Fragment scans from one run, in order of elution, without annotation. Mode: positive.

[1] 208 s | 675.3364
313.092 (100) 151.039 (72) 365.135 (56) 337.105 (37) 181.050 (33) 314.096 (31) 327.160 (23) 152.043 (18) 169.051 (15) 415.232 (15) 333.170 (12) 332.161 (11) 137.060 (11) 163.076 (11) 295.081 (10) 365.197 (9) 315.092 (9) 335.183 (9)

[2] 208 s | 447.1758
249.075 (100) 217.050 (54) 331.117 (48) 293.065 (32) 159.041 (25) 115.055 (19) 330.107 (17) 189.053 (16) 173.059 (16) 251.080 (16) 146.067 (16) 301.072 (15) 91.054 (15) 393.225 (14) 199.046 (13) 210.069 (13) 249.148 (13) 385.124 (12)

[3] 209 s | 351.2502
349.198 (100) 349.168 (59) 251.121 (54) 163.114 (44) 196.111 (44) 331.096 (37) 151.095 (34) 289.186 (29) 139.071 (27) 158.117 (25) 233.163 (25) 211.117 (25) 238.113 (25) 100.072 (24) 143.112 (24) 209.117 (24) 239.055 (24) 107.101 (23)

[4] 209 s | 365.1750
363.176 (100) 243.099 (75) 110.069 (50) 192.134 (48) 230.076 (48) 268.105 (48) 349.215 (48) 199.094 (46) 205.129 (46) 350.157 (46) 247.133 (45) 265.134 (45) 265.160 (45) 190.062 (43) 168.044 (41) 175.072 (41) 194.004 (41) 209.120 (41)

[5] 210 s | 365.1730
363.211 (100) 363.178 (83) 229.072 (49) 247.101 (48) 190.092 (37) 247.081 (34) 349.200 (33) 243.100 (32) 223.093 (31) 271.130 (28) 105.038 (26) 175.059 (26) 352.131 (25) 155.050 (24) 284.689 (24) 331.192 (24) 188.091 (23) 192.101 (23)

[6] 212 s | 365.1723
363.176 (100) 193.120 (76) 363.211 (76) 349.186 (56) 177.120 (46) 121.043 (42) 154.124 (39) 249.152 (37) 249.103 (36) 128.060 (35) 200.108 (35) 235.088 (35) 129.052 (33) 197.012 (33) 223.998 (33) 265.111 (33) 304.089 (33) 359.131 (33)

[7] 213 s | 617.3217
614.751 (100) 615.246 (64) 614.251 (51) 107.048 (48) 339.128 (45) 181.051 (37) 357.138 (34) 444.286 (32) 284.172 (29) 337.106 (28) 355.122 (24) 235.015 (23) 443.151 (23) 614.446 (23) 125.090 (22) 281.911 (22) 283.168 (22) 302.179 (22)

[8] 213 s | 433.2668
307.169 (100) 107.049 (30) 131.049 (29) 361.179 (28) 308.172 (25) 349.180 (22) 187.111 (17) 380.192 (9) 362.187 (9) 350.183 (8) 379.191 (8) 173.098 (8) 159.079 (7) 267.141 (7) 203.069 (7) 189.128 (6) 213.130 (6) 145.064 (6)

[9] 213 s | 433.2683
307.168 (100) 361.177 (38) 131.049 (36) 107.050 (35) 349.177 (32) 308.173 (23) 187.111 (17) 145.066 (15) 173.060 (15) 189.129 (15) 379.197 (14) 233.080 (14) 245.139 (13) 319.166 (12) 185.055 (12) 213.095 (11) 399.214 (11) 139.076 (11)

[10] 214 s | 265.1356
205.086 (100) 173.060 (88) 217.085 (39) 190.062 (36) 145.064 (25) 203.070 (23) 115.054 (22) 223.092 (13) 235.094 (11) 206.089 (11) 247.098 (10) 156.058 (10) 128.060 (9) 147.043 (8) 127.056 (8) 155.060 (7) 102.046 (7) 174.061 (6)

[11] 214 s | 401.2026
383.148 (100) 167.070 (52) 351.125 (50) 247.096 (40) 217.087 (35) 156.057 (30) 330.106 (30) 245.139 (27) 331.116 (26) 323.129 (24) 203.087 (21) 291.099 (21) 357.126 (20) 384.152 (17) 152.061 (17) 189.064 (17) 339.125 (17) 371.146 (17)

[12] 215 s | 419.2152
205.086 (100) 217.086 (50) 235.096 (37) 330.109 (27) 383.150 (27) 190.063 (22) 145.065 (21) 265.106 (21) 173.059 (20) 156.056 (18) 167.071 (17) 401.159 (17) 117.069 (15) 247.092 (15) 206.090 (14) 331.120 (12) 115.055 (11) 223.097 (10)

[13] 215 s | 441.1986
441.204 (100) 439.268 (62) 439.231 (49) 233.080 (47) 167.066 (36) 234.079 (36) 423.206 (35) 249.154 (31) 232.089 (30) 267.129 (30) 223.143 (29) 284.032 (26) 139.022 (25) 205.094 (25) 329.182 (25) 425.169 (25) 204.039 (24) 213.071 (24)

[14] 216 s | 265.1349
173.059 (100) 205.085 (90) 190.061 (54) 217.091 (53) 206.087 (38) 115.053 (22) 145.065 (20) 155.061 (17) 127.055 (16) 223.090 (14) 235.101 (13) 263.123 (13) 174.106 (13) 203.069 (13) 207.094 (12) 197.012 (10) 222.101 (10) 124.021 (10)

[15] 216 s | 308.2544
122.059 (100) 192.136 (69) 290.210 (51) 136.077 (49) 135.066 (47) 123.063 (26) 149.094 (26) 233.144 (25) 276.136 (24) 164.114 (23) 227.145 (23) 109.053 (22) 107.051 (22) 121.103 (21) 211.166 (21) 218.155 (21) 163.115 (20) 165.111 (20)

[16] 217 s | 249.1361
195.083 (100) 209.054 (91) 247.149 (81) 175.075 (78) 176.081 (75) 144.055 (72) 243.059 (72) 117.069 (69) 135.036 (69) 174.132 (69) 207.103 (69) 229.097 (69) 234.158 (69) 171.050 (66) 183.064 (66) 221.106 (66) 107.045 (62) 118.078 (62)

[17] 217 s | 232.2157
106.085 (100) 171.138 (63) 214.182 (16) 193.119 (13) 169.113 (9) 179.003 (9) 143.072 (8) 116.996 (8) 173.055 (8) 222.101 (8) 115.056 (7) 151.991 (7) 133.100 (7) 160.046 (7) 197.057 (7) 109.068 (7) 143.045 (7) 224.084 (7)

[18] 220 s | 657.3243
181.049 (100) 343.102 (33) 182.052 (19) 415.138 (15) 199.065 (15) 107.049 (15) 157.064 (13) 344.100 (13) 339.150 (12) 345.101 (12) 601.865 (11) 153.054 (11) 340.166 (11) 372.240 (10) 343.152 (10) 225.078 (9) 365.141 (9) 435.173 (9)

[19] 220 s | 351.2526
349.199 (100) 349.157 (27) 297.196 (21) 315.194 (17) 304.131 (15) 131.050 (15) 195.139 (15) 273.187 (15) 288.979 (15) 335.219 (15) 223.130 (14) 271.124 (14) 170.125 (14) 191.146 (14) 269.124 (14) 193.086 (13) 285.105 (13) 290.085 (13)

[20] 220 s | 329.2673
149.061 (100) 293.213 (38) 279.196 (24) 165.130 (18) 105.034 (18) 141.093 (16) 149.098 (15) 193.159 (14) 155.110 (14) 276.205 (14) 183.141 (13) 294.209 (11) 250.187 (10) 297.199 (10) 161.102 (10) 169.121 (10) 172.089 (10) 189.142 (10)

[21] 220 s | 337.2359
335.184 (100) 335.222 (100) 213.127 (60) 317.173 (57) 148.070 (45) 319.159 (42) 145.100 (40) 205.154 (40) 316.985 (40) 200.085 (38) 335.137 (38) 171.032 (37) 209.157 (37) 249.182 (37) 169.015 (35) 247.090 (35) 179.067 (34) 209.118 (34)

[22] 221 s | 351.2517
349.197 (100) 333.204 (29) 349.162 (29) 137.025 (27) 197.129 (27) 123.042 (23) 200.964 (21) 159.100 (21) 215.125 (20) 315.201 (20) 272.101 (19) 151.112 (18) 155.088 (18) 231.076 (18) 253.146 (18) 263.095 (18) 333.292 (18) 169.072 (18)

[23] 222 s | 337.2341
335.181 (100) 127.075 (69) 184.093 (32) 107.086 (30) 298.070 (30) 121.100 (29) 211.103 (29) 185.086 (27) 301.205 (27) 335.350 (26) 108.091 (25) 143.045 (25) 197.015 (25) 259.080 (25) 109.100 (24) 145.098 (24) 153.089 (24) 105.069 (23)

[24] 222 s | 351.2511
349.198 (100) 183.107 (17) 263.090 (13) 333.208 (13) 111.079 (12) 207.143 (12) 193.117 (11) 223.135 (11) 123.043 (11) 315.201 (11) 335.211 (11) 153.092 (10) 251.164 (9) 123.081 (9) 181.120 (9) 197.146 (8) 215.111 (8) 272.113 (8)

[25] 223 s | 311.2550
211.169 (100) 209.117 (69) 193.159 (56) 295.191 (40) 155.107 (38) 275.199 (34) 293.209 (33) 125.096 (29) 133.101 (26) 123.080 (22) 257.189 (20) 169.122 (19) 127.111 (18) 191.135 (17) 147.115 (16) 194.161 (16) 276.202 (16) 135.117 (15)

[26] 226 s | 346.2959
311.221 (100) 211.168 (59) 293.211 (41) 275.200 (20) 212.171 (18) 163.075 (16) 312.223 (14) 164.079 (14) 155.105 (13) 105.035 (12) 169.122 (12) 294.217 (11) 276.203 (9) 193.157 (9) 207.136 (8) 106.040 (8) 125.095 (8) 309.213 (7)

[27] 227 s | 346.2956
311.222 (100) 293.210 (47) 211.167 (37) 312.223 (23) 163.077 (20) 193.158 (18) 164.079 (17) 149.096 (17) 275.198 (12) 127.111 (11) 147.116 (10) 327.184 (10) 155.103 (9) 328.182 (9) 131.084 (9) 183.100 (8) 209.118 (8) 212.169 (8)

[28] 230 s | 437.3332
435.272 (100) 435.236 (98) 217.142 (40) 318.115 (34) 403.267 (34) 267.151 (31) 95.088 (29) 163.109 (29) 239.129 (29) 190.075 (28) 109.060 (27) 209.074 (26) 237.150 (26) 249.075 (26) 296.100 (26) 305.110 (26) 337.190 (26) 339.128 (26)

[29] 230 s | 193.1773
105.033 (100) 123.043 (23) 106.038 (13) 135.118 (13) 107.086 (10) 177.088 (6) 133.100 (6) 105.067 (6) 175.150 (5) 113.945 (5) 143.052 (4) 124.045 (4) 175.080 (4) 146.055 (4) 137.097 (4) 139.987 (4) 109.027 (4) 136.079 (4)

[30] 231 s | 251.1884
249.145 (100) 233.153 (27) 249.085 (27) 117.068 (25) 145.064 (21) 173.061 (18) 193.119 (17) 233.108 (17) 102.047 (16) 207.172 (16) 222.108 (16) 231.118 (16) 243.130 (16) 142.134 (15) 207.104 (15) 217.127 (15) 232.129 (15) 235.128 (14)

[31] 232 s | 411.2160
217.082 (100) 351.142 (56) 409.251 (39) 269.139 (37) 143.106 (34) 191.141 (34) 377.269 (34) 143.083 (32) 377.229 (32) 218.091 (30) 189.117 (27) 373.222 (27) 125.095 (26) 188.113 (26) 310.082 (26) 126.100 (25) 155.103 (25) 241.160 (25)

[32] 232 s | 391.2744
373.223 (100) 355.211 (28) 245.141 (24) 231.121 (21) 374.227 (19) 227.128 (15) 157.086 (15) 213.112 (13) 217.143 (13) 203.130 (12) 143.106 (9) 218.147 (9) 125.095 (9) 389.191 (9) 95.084 (7) 195.125 (7) 356.214 (7) 199.132 (6)

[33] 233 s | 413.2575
411.163 (100) 359.225 (96) 181.045 (80) 379.211 (72) 231.094 (56) 377.244 (56) 379.241 (56) 255.079 (54) 303.094 (54) 105.034 (52) 230.112 (52) 315.108 (52) 378.227 (52) 151.071 (50) 375.258 (50) 393.216 (50) 137.100 (48) 171.133 (48)

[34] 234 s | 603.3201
365.135 (100) 366.140 (20) 261.110 (16) 367.143 (5) 144.086 (4) 105.035 (4) 262.108 (4) 460.468 (4) 460.153 (3) 601.260 (3) 180.101 (3) 221.192 (3) 395.931 (3) 255.152 (3) 355.118 (3) 369.315 (3) 395.160 (3) 464.295 (3)

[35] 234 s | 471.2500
261.109 (100) 309.147 (59) 262.114 (33) 233.081 (26) 469.245 (19) 107.049 (13) 310.144 (9) 109.060 (9) 210.121 (8) 303.150 (8) 471.254 (8) 251.213 (8) 194.966 (8) 230.073 (8) 468.295 (8) 109.100 (8) 147.046 (8) 193.161 (8)

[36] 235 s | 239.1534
163.076 (100) 105.033 (71) 164.079 (18) 106.037 (7) 168.083 (7) 97.066 (5) 101.064 (5) 107.043 (5) 109.102 (4) 195.144 (4) 112.956 (4) 104.020 (4) 107.084 (4) 189.079 (4) 125.061 (4) 237.120 (4) 122.065 (3) 145.102 (3)

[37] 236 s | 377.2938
359.244 (100) 217.143 (55) 360.245 (31) 143.106 (20) 125.096 (10) 361.244 (10) 107.085 (9) 123.079 (8) 135.079 (8) 275.172 (8) 215.140 (7) 285.206 (6) 197.009 (6) 310.134 (6) 361.169 (6) 199.094 (6) 206.149 (6) 286.209 (6)

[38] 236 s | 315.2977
212.201 (100) 149.059 (58) 105.033 (22) 213.205 (19) 150.064 (10) 209.115 (6) 156.102 (4) 265.173 (4) 190.987 (3) 214.209 (3) 199.150 (3) 125.095 (3) 272.068 (3) 279.171 (3) 129.072 (3) 167.107 (3) 212.167 (3) 231.157 (3)

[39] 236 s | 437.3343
435.265 (100) 435.234 (60) 400.120 (47) 421.259 (44) 251.125 (40) 227.124 (36) 213.109 (32) 194.087 (31) 259.105 (31) 390.789 (28) 169.020 (26) 317.106 (26) 184.107 (24) 171.120 (23) 212.092 (23) 357.652 (23) 143.107 (22) 217.084 (22)

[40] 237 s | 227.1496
149.061 (100) 209.153 (49) 163.941 (40) 141.091 (34) 105.033 (31) 109.100 (31) 189.124 (31) 204.087 (30) 179.813 (28) 186.076 (28) 191.150 (28) 111.083 (27) 225.146 (27) 217.110 (26) 163.150 (25) 176.058 (24) 161.971 (23) 183.137 (23)

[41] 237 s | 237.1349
163.075 (100) 105.034 (83) 164.080 (15) 219.148 (15) 198.903 (7) 106.038 (7) 192.141 (7) 209.097 (6) 131.086 (5) 206.063 (5) 222.151 (5) 191.055 (5) 226.101 (5) 163.036 (4) 185.133 (4) 207.058 (4) 150.032 (4) 201.077 (4)

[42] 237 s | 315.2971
149.060 (100) 105.034 (51) 212.199 (47) 150.062 (35) 277.189 (14) 313.160 (13) 185.107 (9) 149.098 (9) 245.193 (9) 135.116 (9) 186.999 (8) 283.191 (8) 263.186 (8) 296.137 (8) 256.172 (7) 280.181 (7) 295.092 (7) 141.071 (7)

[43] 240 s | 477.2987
163.076 (100) 239.127 (42) 105.034 (39) 164.079 (14) 240.129 (10) 106.037 (3) 261.112 (3)

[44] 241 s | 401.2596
171.099 (100) 213.110 (76) 227.126 (69) 189.111 (64) 365.234 (54) 238.097 (52) 153.089 (49) 183.034 (48) 163.078 (46) 214.115 (45) 238.073 (45) 299.151 (42) 95.052 (40) 195.104 (40) 383.207 (40) 220.134 (39) 321.151 (39) 356.202 (39)

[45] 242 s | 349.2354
333.203 (100) 347.180 (62) 131.014 (60) 228.102 (45) 293.187 (45) 95.051 (43) 219.089 (43) 332.240 (42) 135.045 (40) 253.224 (40) 151.012 (38) 235.125 (38) 269.184 (38) 304.679 (38) 341.670 (38) 159.042 (37) 159.120 (37) 202.064 (37)

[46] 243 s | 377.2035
258.101 (100) 259.103 (13) 295.085 (7) 160.990 (6) 277.075 (6) 313.097 (5) 179.005 (5) 215.025 (5) 197.011 (4) 197.084 (4) 105.033 (3) 219.034 (3) 375.187 (3) 209.065 (3) 260.101 (3) 191.059 (3) 237.039 (3) 357.232 (3)

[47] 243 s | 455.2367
453.209 (100) 452.265 (77) 167.115 (60) 119.039 (58) 136.086 (58) 299.128 (54) 305.137 (54) 315.122 (54) 323.128 (54) 224.139 (52) 304.079 (52) 221.115 (50) 152.111 (48) 189.087 (46) 212.092 (46) 282.018 (46) 180.069 (44) 248.128 (44)

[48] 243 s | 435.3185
401.217 (100) 213.111 (35) 402.221 (23) 227.128 (21) 231.122 (21) 245.137 (20) 433.259 (16) 214.115 (16) 209.121 (14) 433.208 (12) 415.228 (11) 228.133 (11) 318.108 (9) 111.044 (8) 107.090 (8) 183.104 (8) 235.000 (8) 93.071 (7)

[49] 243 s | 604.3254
365.136 (100) 261.109 (41) 366.140 (34) 367.144 (9) 569.333 (8) 262.114 (8) 197.005 (7) 461.297 (6) 395.234 (6) 107.062 (5) 247.149 (5) 366.189 (5) 256.150 (5) 159.117 (5) 178.076 (5) 298.176 (5) 391.088 (5) 122.960 (4)

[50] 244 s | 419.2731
401.217 (100) 227.127 (63) 213.113 (33) 383.207 (31) 245.136 (30) 402.221 (22) 387.240 (19) 231.121 (17) 246.144 (11) 384.210 (9) 258.101 (8) 175.093 (7) 261.105 (7) 189.112 (7) 302.133 (6) 125.094 (6) 302.146 (6) 381.126 (6)

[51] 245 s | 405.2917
387.238 (100) 245.138 (76) 217.143 (59) 227.127 (33) 189.115 (32) 369.226 (31) 388.240 (19) 171.102 (17) 199.133 (9) 125.095 (9) 172.105 (8) 228.137 (7) 389.241 (7) 295.192 (6) 403.216 (6) 104.110 (5) 218.144 (5) 387.820 (5)

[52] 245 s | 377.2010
258.101 (100) 259.107 (14) 295.084 (11) 237.047 (11) 277.075 (11) 198.082 (10) 211.102 (9) 218.072 (9) 141.112 (8) 157.057 (8) 258.149 (8) 145.100 (7) 218.160 (7) 257.108 (7) 265.147 (7) 375.176 (7) 179.007 (7) 206.086 (7)

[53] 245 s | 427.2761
143.105 (100) 310.116 (86) 155.105 (78) 179.005 (78) 393.231 (73) 211.131 (71) 395.285 (67) 425.245 (63) 109.062 (57) 331.111 (57) 377.247 (57) 385.131 (57) 393.281 (55) 249.094 (53) 285.142 (53) 244.083 (51) 263.118 (51) 81.071 (49)

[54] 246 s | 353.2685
351.214 (100) 167.114 (57) 221.156 (57) 124.072 (55) 247.124 (55) 197.138 (53) 223.138 (53) 290.173 (53) 194.107 (51) 205.046 (51) 258.107 (51) 281.290 (51) 243.130 (49) 195.102 (47) 222.118 (47) 299.198 (47) 151.073 (45) 184.074 (45)

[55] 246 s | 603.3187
365.136 (100) 366.139 (27) 261.107 (25) 367.134 (11) 179.003 (7) 517.908 (5) 263.159 (5) 365.199 (4) 305.189 (4) 149.061 (4) 471.295 (4) 484.206 (4) 185.103 (4) 288.164 (4) 413.262 (4) 183.136 (4) 334.207 (4) 569.290 (4)

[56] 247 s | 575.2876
337.104 (100) 261.110 (51) 338.108 (39) 365.139 (18) 262.116 (11) 143.109 (9) 259.096 (8) 337.193 (8) 227.166 (8) 339.106 (8) 358.075 (8) 379.219 (7) 339.139 (7) 263.110 (6) 338.232 (6) 387.203 (6) 557.302 (5) 151.115 (5)

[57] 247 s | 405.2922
387.238 (100) 245.137 (35) 388.241 (34) 369.227 (26) 217.143 (26) 227.127 (17) 171.101 (15) 189.111 (9) 370.230 (7) 125.097 (5) 389.241 (5) 228.133 (4) 97.100 (4) 371.230 (3) 153.090 (3) 246.140 (3) 143.105 (2)

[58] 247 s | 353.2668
351.214 (100) 168.083 (25) 177.090 (25) 200.141 (25) 255.088 (24) 165.132 (23) 154.131 (22) 155.080 (22) 173.045 (22) 290.057 (22) 212.071 (21) 259.210 (20) 276.139 (20) 105.033 (19) 161.089 (19) 211.123 (19) 351.177 (19) 114.094 (18)

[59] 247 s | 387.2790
171.102 (100) 125.096 (92) 189.112 (73) 227.128 (72) 369.226 (70) 253.101 (50) 161.132 (44) 351.209 (43) 233.117 (42) 210.162 (36) 293.208 (35) 199.129 (34) 256.118 (32) 269.148 (32) 160.117 (31) 163.117 (31) 245.139 (31) 385.257 (31)

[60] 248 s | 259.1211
199.169 (100) 164.079 (14) 106.086 (14) 130.048 (12) 103.057 (11) 227.121 (11) 88.074 (11) 250.124 (11) 91.054 (10) 106.039 (10) 188.142 (9) 211.097 (9) 121.096 (9) 156.055 (9) 200.168 (9) 147.978 (9) 185.122 (9) 212.199 (9)

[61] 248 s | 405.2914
387.238 (100) 369.227 (25) 245.137 (23) 227.130 (21) 388.242 (21) 217.143 (19) 171.102 (15) 189.111 (12) 370.226 (8) 389.245 (5) 403.213 (4) 97.103 (4) 246.140 (4) 229.144 (4) 385.222 (4) 199.134 (4) 125.093 (3) 143.105 (3)

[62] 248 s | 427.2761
425.249 (100) 155.105 (67) 380.121 (64) 145.107 (52) 225.118 (52) 395.235 (52) 127.075 (45) 316.087 (45) 425.210 (45) 323.153 (44) 370.209 (44) 356.161 (42) 261.116 (41) 310.120 (41) 389.207 (41) 169.167 (39) 125.060 (38) 149.008 (38)

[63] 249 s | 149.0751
105.032 (100) 106.038 (22) 115.051 (21) 137.060 (21) 116.985 (18) 132.000 (18) 128.031 (17) 147.116 (17) 119.087 (15) 130.007 (15)

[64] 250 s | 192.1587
119.048 (100) 91.055 (37) 105.031 (34) 140.072 (18) 167.043 (18) 118.916 (16) 170.058 (16) 175.152 (16) 185.095 (14) 131.052 (14) 135.968 (13) 135.084 (12) 167.972 (12) 133.063 (11) 139.973 (11) 118.066 (11) 119.083 (11) 133.095 (11)

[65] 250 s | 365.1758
363.213 (100) 334.128 (55) 363.182 (55) 329.214 (52) 159.115 (50) 315.077 (48) 327.226 (46) 198.122 (41) 241.036 (41) 243.177 (41) 245.053 (41) 264.729 (41) 307.124 (41) 336.107 (41) 349.131 (41) 251.154 (39) 258.108 (39) 259.108 (39)

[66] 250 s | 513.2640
275.091 (100) 261.111 (83) 262.111 (19) 511.259 (19) 119.086 (13) 497.248 (13) 167.068 (12) 259.100 (11) 276.088 (11) 249.194 (10) 452.255 (10) 173.134 (10) 188.061 (9) 240.123 (9) 209.120 (9) 394.670 (9) 144.084 (8) 170.922 (8)

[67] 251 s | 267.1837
163.112 (100) 149.060 (95) 217.070 (82) 189.126 (78) 265.142 (72) 205.152 (68) 173.136 (65) 231.136 (65) 252.232 (65) 105.071 (62) 187.113 (62) 219.177 (62) 95.084 (60) 185.063 (60) 136.128 (57) 170.123 (57) 208.151 (57) 141.093 (55)

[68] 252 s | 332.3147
149.059 (100) 314.269 (31) 105.034 (25) 150.063 (11) 330.269 (9) 296.255 (7) 279.197 (7) 165.134 (7) 132.056 (6) 315.265 (6) 106.035 (6) 250.118 (5) 261.006 (5) 315.218 (5) 317.286 (5) 318.172 (5) 209.115 (4) 161.097 (4)

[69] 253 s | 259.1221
164.080 (100) 145.100 (79) 105.033 (71) 106.036 (69) 231.115 (47) 223.112 (42) 95.083 (39) 207.136 (39) 232.107 (39) 226.154 (37) 228.100 (37) 121.100 (35) 165.137 (35) 178.164 (35) 229.193 (35) 117.090 (34) 130.048 (34) 89.058 (32)

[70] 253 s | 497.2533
261.109 (100) 259.093 (47) 437.179 (8) 260.098 (7) 262.113 (7) 445.292 (5) 337.105 (5) 357.176 (4) 468.713 (4) 305.205 (4) 481.251 (4) 128.063 (4) 107.085 (4) 199.155 (4) 298.172 (4) 309.669 (4) 183.040 (4) 372.708 (4)

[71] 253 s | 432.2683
235.132 (100) 295.153 (93) 245.138 (65) 227.126 (45) 415.232 (35) 416.233 (23) 236.140 (22) 397.221 (19) 413.211 (19) 398.222 (16) 126.095 (16) 181.050 (16) 175.114 (13) 237.138 (13) 253.104 (12) 253.145 (11) 239.131 (11) 197.107 (10)

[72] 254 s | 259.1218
236.099 (100) 245.070 (80) 103.077 (56) 106.039 (54) 245.105 (47) 163.068 (46) 164.077 (35) 177.159 (32) 181.065 (32) 222.160 (32) 137.055 (31) 209.071 (31) 225.142 (31) 98.912 (29) 139.081 (29) 173.094 (29) 239.061 (29) 243.177 (29)

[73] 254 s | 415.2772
227.127 (100) 171.100 (41) 261.112 (35) 189.111 (31) 125.096 (22) 397.227 (16) 228.129 (15) 398.219 (15) 305.175 (13) 259.095 (12) 399.236 (11) 377.270 (9) 361.282 (8) 141.090 (8) 299.176 (8) 335.655 (8) 139.113 (8) 169.084 (8)

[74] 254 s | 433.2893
245.138 (100) 227.129 (60) 415.232 (47) 397.220 (23) 246.141 (16) 416.235 (16) 398.225 (10) 171.102 (8) 125.097 (6) 189.110 (5) 228.131 (5) 97.102 (4) 107.085 (4) 229.129 (3) 247.142 (3) 417.241 (3) 191.107 (3) 279.054 (2)

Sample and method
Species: Homo sapiens
Instrument: maXis
Preparation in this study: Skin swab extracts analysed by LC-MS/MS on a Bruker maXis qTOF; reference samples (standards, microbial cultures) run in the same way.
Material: skin swab
Title: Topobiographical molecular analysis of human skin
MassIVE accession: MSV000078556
